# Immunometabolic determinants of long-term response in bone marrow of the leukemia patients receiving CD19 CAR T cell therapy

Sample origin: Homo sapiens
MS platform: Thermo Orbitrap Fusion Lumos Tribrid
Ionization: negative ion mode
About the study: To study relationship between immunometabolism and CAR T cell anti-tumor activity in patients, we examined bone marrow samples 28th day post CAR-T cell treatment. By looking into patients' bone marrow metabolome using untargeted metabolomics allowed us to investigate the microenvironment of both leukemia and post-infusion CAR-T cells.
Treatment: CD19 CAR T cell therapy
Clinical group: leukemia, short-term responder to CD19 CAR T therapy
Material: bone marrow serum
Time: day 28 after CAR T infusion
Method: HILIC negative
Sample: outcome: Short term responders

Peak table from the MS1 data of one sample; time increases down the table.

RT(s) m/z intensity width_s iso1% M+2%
454 266.0622 8.2e4 4 - -
454 102.0560 8.9e5 4 3 -
454 184.0591 6.5e5 4 5 -
454 303.0339 1.5e5 5 - -
454 196.0614 1.2e5 9 - -
454 117.0013 1.0e5 21 - -
454 282.1194 9.9e4 4 - -
454 219.0151 8.3e4 4 - -
455 105.0193 1.7e5 4 - -
455 145.0505 9.7e4 3 - -
455 203.0475 1.2e6 2 6 -
455 309.0420 1.0e6 2 - -
455 265.0780 8.9e5 2 - -
455 389.0355 8.3e5 4 12 -
455 287.0601 6.6e5 2 - -
455 215.0327 5.5e5 23 7 33
455 391.0451 4.2e5 2 - -
455 143.0261 3.4e5 2 - -
455 473.0483 2.5e5 2 - -
455 555.0516 1.2e5 2 - -
455 206.0219 8.6e4 2 - -
455 472.0421 8.0e4 4 - -
455 242.0518 8.0e4 4 - -
456 187.0724 2.2e5 4 - -
456 199.0225 1.1e5 3 - -
456 221.0044 3.8e5 3 - -
456 303.0076 2.4e5 3 - -
456 90.0282 2.0e5 4 - -
456 385.0108 1.7e5 2 - -
456 467.0139 1.0e5 2 - -
457 87.0087 5.6e5 24 - -
457 127.0013 4.2e5 14 - -
457 323.0446 2.6e5 6 16 11
457 280.9974 1.7e5 8 - -
458 141.0233 6.4e5 12 - -
458 129.0193 1.9e5 18 - -
458 223.0267 1.9e5 16 - -
458 222.0303 1.6e5 8 - -
458 201.0201 1.2e5 7 - -
459 551.0330 6.9e5 9 - -
459 143.9912 2.5e5 14 - -
459 633.0365 2.4e5 8 - -
459 283.0798 2.0e5 24 - -
459 385.9577 8.2e4 3 - -
460 119.0170 1.2e6 12 - -
460 199.9693 4.0e5 3 - -
460 261.0286 3.0e5 3 - -
460 110.0247 2.5e5 4 6 -
460 94.9806 2.3e5 15 - -
460 303.9545 1.9e5 3 - -
460 221.9512 1.8e5 3 - -
460 139.1108 8.5e4 6 - -
460 154.9961 8.4e4 21 - -
461 145.0505 1.7e5 2 - -
462 191.0562 1.6e5 7 - -
462 287.0521 1.0e5 4 - -
463 115.0513 1.7e5 4 - -
463 197.0544 1.3e5 4 - -
464 210.0884 1.2e5 5 - -
465 156.9909 9.3e4 63 - -
466 270.0619 5.1e5 4 13 -
466 352.0652 1.3e5 4 17 -
466 221.0544 9.8e4 5 - -
466 362.9819 9.7e4 19 - -
466 139.0514 8.8e4 5 - -
466 201.1245 7.8e4 4 - -
467 143.9913 2.0e5 9 - -
467 173.0567 8.3e4 4 - -
469 124.1221 1.2e6 2 - -
470 248.9604 1.4e5 19 - -
470 116.9724 1.9e5 27 - -
471 522.9526 8.2e4 13 - -
471 234.0231 1.6e5 6 - -
471 440.9494 1.4e5 11 18 -
471 213.0171 1.2e5 16 - -
472 231.0486 3.6e5 6 7 -
472 146.9659 3.4e5 12 - -
472 197.9632 1.5e5 14 - -
473 314.9281 1.3e5 11 17 -
473 259.0128 8.1e4 5 - -
473 254.9611 2.3e5 16 - -
473 233.9242 9.0e4 12 - -
474 256.9610 2.4e5 14 - -
474 358.9462 2.3e5 11 11 14
474 292.8915 1.5e5 11 - -
474 276.9429 1.2e5 10 - -
474 373.1141 1.1e5 4 - -
475 196.0728 2.7e5 5 10 -
475 319.0671 2.1e5 4 17 -
475 208.9346 1.5e5 8 - -
475 236.9527 8.0e4 6 - -
475 250.9816 1.1e5 7 - -
476 451.1476 2.1e5 3 24 -
476 73.0297 6.0e5 2 - -
477 131.0350 3.7e5 5 6 -
477 132.0666 2.1e5 4 - -
477 187.1088 9.2e5 3 7 -
477 135.0299 8.5e5 8 5 6
477 212.0540 6.4e5 5 7 -
477 167.0132 4.7e5 6 4 -
477 173.0091 2.6e5 3 - -
477 226.0391 2.5e5 4 - -
477 241.0806 2.5e5 4 10 -
477 129.0193 2.2e5 5 - -
477 128.0353 1.9e5 5 - -
477 105.0193 1.2e5 7 - -
477 310.1145 9.9e4 4 - -
478 208.0646 5.4e5 3 8 -
478 199.0700 4.3e5 4 8 -
478 302.1222 2.2e5 4 11 -
478 245.9837 2.1e5 3 - -
478 268.1038 1.9e5 4 - -
478 184.0283 1.4e5 4 - -
478 249.1457 1.4e5 3 - -
478 120.0165 1.2e5 5 - -
478 266.0883 1.0e5 4 - -
478 324.0726 9.9e4 4 - -
478 228.0854 8.5e4 4 - -
478 317.0209 1.0e6 4 14 -
478 121.0444 9.0e5 5 4 -
478 179.0381 6.9e5 5 6 4
478 94.9806 6.3e5 8 - -
478 155.0018 5.9e5 41 - -
478 256.9997 4.8e5 4 11 -
478 117.0193 3.2e5 5 - -
478 262.0055 3.1e5 4 - -
478 221.1547 1.6e5 7 18 -
478 169.0619 1.3e5 5 - -
478 166.9837 1.3e5 6 - -
478 76.9700 1.2e5 8 - -
478 285.9998 1.2e5 6 - -
478 156.9975 1.2e5 11 - -
478 294.1793 1.2e5 8 - -
478 145.0618 9.5e4 6 - -
478 147.0662 9.1e4 5 - -
478 226.0753 9.0e4 4 - -
478 77.0546 8.9e4 5 - -
478 466.1287 8.8e4 6 - -
478 346.0476 8.4e4 3 - -
478 205.0717 8.2e4 4 - -
479 196.9943 1.1e6 13 - -
479 87.0088 4.0e5 43 - -
479 252.0465 2.5e5 5 8 -
479 363.0764 9.9e4 4 - -
479 445.0797 9.1e4 4 - -
479 154.9474 6.8e5 13 - -
479 167.0210 5.3e5 3 5 -
479 334.0499 3.9e5 5 10 -
479 96.9762 2.9e5 23 - -
479 416.0531 2.6e5 6 13 -
479 232.9790 2.5e5 11 - -
479 173.9575 2.5e5 13 14 -
479 178.9838 1.0e5 10 - -
479 197.9938 8.8e4 13 - -
479 498.0566 8.5e4 4 - -
480 174.9542 2.7e5 13 - -
480 198.9906 8.5e4 16 - -
480 241.0919 3.7e5 4 8 -
480 405.0984 1.2e5 3 - -
480 487.1014 7.9e4 3 - -
480 323.0951 7.7e4 4 - -
481 112.0516 8.8e4 5 - -
481 283.1136 1.1e6 3 6 -
481 130.0621 6.3e5 4 4 -
481 294.0683 3.4e5 4 8 -
481 376.0716 2.8e5 4 15 -
481 365.1169 2.0e5 3 - -
481 188.0208 1.4e5 3 - -
481 447.1202 1.0e5 3 - -
481 215.0395 8.0e4 3 - -
482 186.0884 3.5e5 4 - -
482 72.9931 2.7e5 75 - -
482 458.0751 1.2e5 4 - -
483 268.0915 8.0e4 5 - -
484 387.0264 4.1e5 7 12 -
484 146.9659 3.3e5 8 - -
484 194.9886 2.6e5 18 - -
484 469.0296 1.2e5 7 14 -
484 144.0301 9.7e4 5 - -
484 197.9632 9.6e4 8 - -
484 248.9604 7.8e4 7 - -
485 236.9528 1.5e5 9 - -
485 336.9099 9.6e4 7 - -
486 254.9611 3.0e5 7 - -
486 358.9462 2.4e5 6 15 17
486 440.9494 1.2e5 6 18 28
486 144.0665 9.7e4 4 - -
486 336.9643 8.9e4 7 - -
486 334.9385 8.4e4 8 24 -
486 358.8918 8.2e4 6 - -
486 314.9282 1.9e5 7 18 29
486 276.9429 1.9e5 7 - -
486 418.9132 9.0e4 6 21 -
487 215.1400 1.1e5 3 - -
488 255.0963 1.3e5 3 - -
489 173.0931 6.3e5 5 7 -
489 361.0576 1.4e5 3 - -
489 383.0396 1.0e5 3 - -
489 339.0756 5.5e5 3 11 -
489 364.0605 2.4e5 4 11 -
489 314.1335 1.3e5 3 - -
489 230.0646 1.2e5 9 - -
489 446.0636 9.1e4 3 - -
490 74.0249 1.1e6 3 3 -
490 282.0571 2.9e5 7 10 -
490 176.0096 2.5e5 7 - -
490 423.0977 1.2e5 3 - -
490 178.0066 8.2e4 7 - -
490 214.0333 8.1e4 7 20 -
491 203.0285 5.3e5 6 5 -
491 341.0944 2.3e5 4 11 -
491 369.9938 1.8e5 6 17 12
491 257.0869 1.8e5 3 - -
491 400.1316 1.3e5 3 - -
491 351.9831 1.2e5 5 - -
491 292.0162 1.2e6 5 9 9
491 267.1099 5.4e5 3 11 -
491 298.1144 2.5e5 5 9 -
491 287.0103 2.0e5 4 - -
491 201.1245 9.6e4 3 - -
491 394.1357 9.2e4 4 - -
491 196.0283 7.8e4 5 - -
492 119.0542 4.9e5 5 15 -
492 409.1320 1.3e5 3 - -
492 256.0859 1.1e5 5 - -
492 432.0979 8.7e4 4 - -
492 266.0872 8.6e4 3 - -
492 316.0526 8.6e4 5 - -
492 529.1680 8.0e4 3 - -
492 268.0915 1.2e6 3 9 -
492 277.0918 8.0e5 3 10 -
492 418.1323 2.5e5 2 - -
492 359.0952 2.3e5 3 - -
492 350.0947 2.3e5 4 - -
492 334.0633 2.0e5 5 12 -
492 427.1326 1.7e5 2 - -
492 441.1981 1.4e5 4 17 -
492 441.0984 8.6e4 3 - -
493 209.0543 1.2e6 4 8 -
493 291.0575 2.6e5 4 - -
493 373.0607 1.3e5 5 - -
493 185.0099 1.2e5 3 - -
493 74.0249 8.3e5 2 - -
493 163.0248 4.3e5 6 6 75
494 273.1069 9.2e4 3 - -
495 132.0666 4.0e5 3 6 -
495 214.0697 1.3e5 3 - -
495 460.1677 5.9e5 4 17 -
495 365.1356 9.5e4 3 - -
496 401.1303 7.1e5 4 15 5
496 404.1049 4.2e5 3 13 -
496 423.1124 3.4e5 3 14 -
496 483.1337 2.3e5 3 17 -
496 314.9283 1.5e5 4 22 -
496 455.1023 1.3e5 3 - -
496 431.1410 1.0e5 3 - -
496 505.1158 8.0e4 3 - -
496 276.9429 1.1e5 5 - -
497 215.1149 1.5e5 3 - -
497 397.1717 4.9e5 3 17 -
497 325.1845 1.7e5 31 21 -
497 419.1538 1.3e5 3 - -
497 245.0432 8.9e4 3 - -
498 196.9944 8.2e5 13 - -
498 215.0327 4.6e5 7 8 30
498 250.9817 3.3e5 13 - -
498 239.0773 1.7e5 4 - -
498 236.9528 1.3e5 15 - -
498 171.0387 1.2e5 4 - -
498 116.9725 1.2e5 13 - -
498 215.0648 1.0e5 4 - -
498 197.9939 8.8e4 9 - -
498 297.1531 8.6e4 37 - -
499 156.0278 9.7e5 4 4 -
499 154.9474 7.8e5 12 - -
499 305.0232 4.4e5 13 8 -
499 173.9575 3.4e5 11 15 -
499 232.9790 3.1e5 11 - -
499 320.0341 2.9e5 5 9 -
499 303.0053 2.5e5 3 15 -
499 247.9899 2.4e5 3 - -
499 402.0373 2.3e5 4 13 -
499 387.0265 2.2e5 11 12 -
499 154.9656 2.0e5 4 - -
499 311.1688 2.0e5 31 18 -
499 293.1144 1.6e5 3 13 -
499 238.0309 1.5e5 5 - -
499 242.9839 1.2e5 3 - -
499 315.0963 9.3e4 3 - -
499 339.2001 7.8e4 32 - -
499 145.0142 9.4e5 4 6 -
499 256.9908 1.2e5 3 - -
499 235.9537 9.3e4 13 - -
499 484.0405 8.0e4 4 - -
499 139.0262 7.8e4 7 - -
500 208.9346 8.1e5 12 - -
500 353.1454 6.1e5 3 15 -
500 248.9993 5.1e5 4 8 -
500 166.9962 3.1e5 4 - -
500 331.0026 2.4e5 3 9 -
500 252.9786 1.3e5 13 - -
500 413.0057 1.1e5 4 - -
500 328.9592 1.0e5 12 - -
500 268.9015 8.0e4 12 - -
500 209.9342 8.0e4 12 - -
500 375.1274 2.1e5 3 18 -
500 415.1838 1.1e5 5 21 -
501 262.9897 1.1e5 18 - -
501 336.9645 9.1e4 7 - -
502 256.9611 3.8e5 15 - -
502 233.9243 2.1e5 26 - -
502 358.9465 1.7e5 7 14 20
502 276.9431 1.6e5 7 - -
502 290.0883 3.7e5 4 12 -
502 259.1300 1.9e5 3 15 -
502 234.9214 1.8e5 15 - -
502 230.1147 1.3e5 3 - -
502 281.1120 1.2e5 3 - -
502 336.9101 9.7e4 7 - -
502 286.9509 9.2e4 21 - -
503 314.9284 2.0e5 7 - -
503 292.9460 1.4e5 15 - -
503 341.0882 1.2e5 3 - -
503 363.0701 8.0e4 3 - -
503 418.9135 7.7e4 6 - -
503 334.9388 8.1e4 7 - -
504 306.0576 9.3e5 3 10 -
504 210.9315 3.2e5 13 - -
504 309.1196 2.9e5 3 - -
504 388.0609 2.7e5 3 14 -
504 310.9023 1.7e5 8 - -
504 449.1165 1.4e5 3 - -
504 331.1017 1.3e5 3 - -
504 102.0562 4.4e5 3 - -
504 286.9121 4.0e5 12 - -
504 471.0983 2.6e5 3 21 -
504 194.9059 1.9e5 14 - -
504 288.9091 1.7e5 12 - -
504 98.0248 1.6e5 4 - -
504 203.0757 1.4e5 3 - -
504 272.8833 8.5e4 11 - -
505 370.8691 8.4e4 7 - -
505 293.8913 7.9e4 7 - -
505 189.0882 5.6e5 3 7 -
505 292.8917 3.5e5 9 - -
505 254.9612 2.7e5 7 - -
505 301.0808 1.5e5 3 - -
505 279.0989 1.4e5 3 - -
505 261.0882 9.7e4 3 - -
505 98.9720 8.4e4 9 - -
505 271.0915 8.1e4 3 - -
506 177.0405 6.9e5 3 7 -
506 224.0236 3.2e5 4 6 -
506 246.0055 1.8e5 4 - -
506 259.0436 1.4e5 3 - -
507 238.0583 6.2e5 3 9 -
507 260.0401 5.4e5 3 8 -
507 342.0434 1.9e5 2 - -
507 150.0421 1.8e5 3 - -
507 246.0418 9.4e4 2 - -
507 195.0887 3.7e5 3 9 -
507 164.0387 3.7e5 3 - -
507 309.0682 2.9e5 2 - -
507 287.1362 1.6e5 3 - -
507 150.0230 1.1e5 5 - -
507 332.0900 9.9e4 2 - -
507 343.0784 8.9e4 3 - -
508 319.0271 1.0e6 2 10 -
508 395.1162 3.7e5 2 - -
508 187.1088 2.0e5 3 - -
508 363.1401 1.2e5 2 - -
508 451.1476 1.8e5 3 20 -
509 242.0800 1.1e6 3 8 -
509 291.1311 9.4e5 3 12 -
509 316.1168 9.0e5 3 12 -
509 314.0213 2.5e5 3 17 -
509 329.0871 1.9e5 4 - -
509 125.0356 1.2e5 2 - -
509 570.2167 1.2e5 3 - -
509 191.0198 1.0e6 3 6 -
509 195.0449 1.0e6 3 6 -
509 121.0444 8.5e5 5 5 -
509 117.0193 6.7e5 5 4 -
509 146.0589 6.2e5 4 - -
509 109.0407 4.2e5 3 6 -
509 101.0720 4.0e5 3 - -
509 296.9947 3.0e5 3 14 -
509 374.0425 2.4e5 3 18 -
509 173.0091 2.4e5 3 - -
509 171.0663 1.9e5 3 - -
509 84.0455 1.6e5 4 - -
509 369.0828 1.5e5 3 - -
509 111.0088 1.2e5 3 - -
509 77.0546 9.4e4 5 - -
509 82.0298 9.3e4 5 - -
509 114.0276 8.8e4 3 - -
509 475.1474 8.5e4 3 24 -
509 146.0681 8.2e4 5 - -
509 99.0088 8.1e4 10 - -
509 493.1207 7.9e4 3 25 32
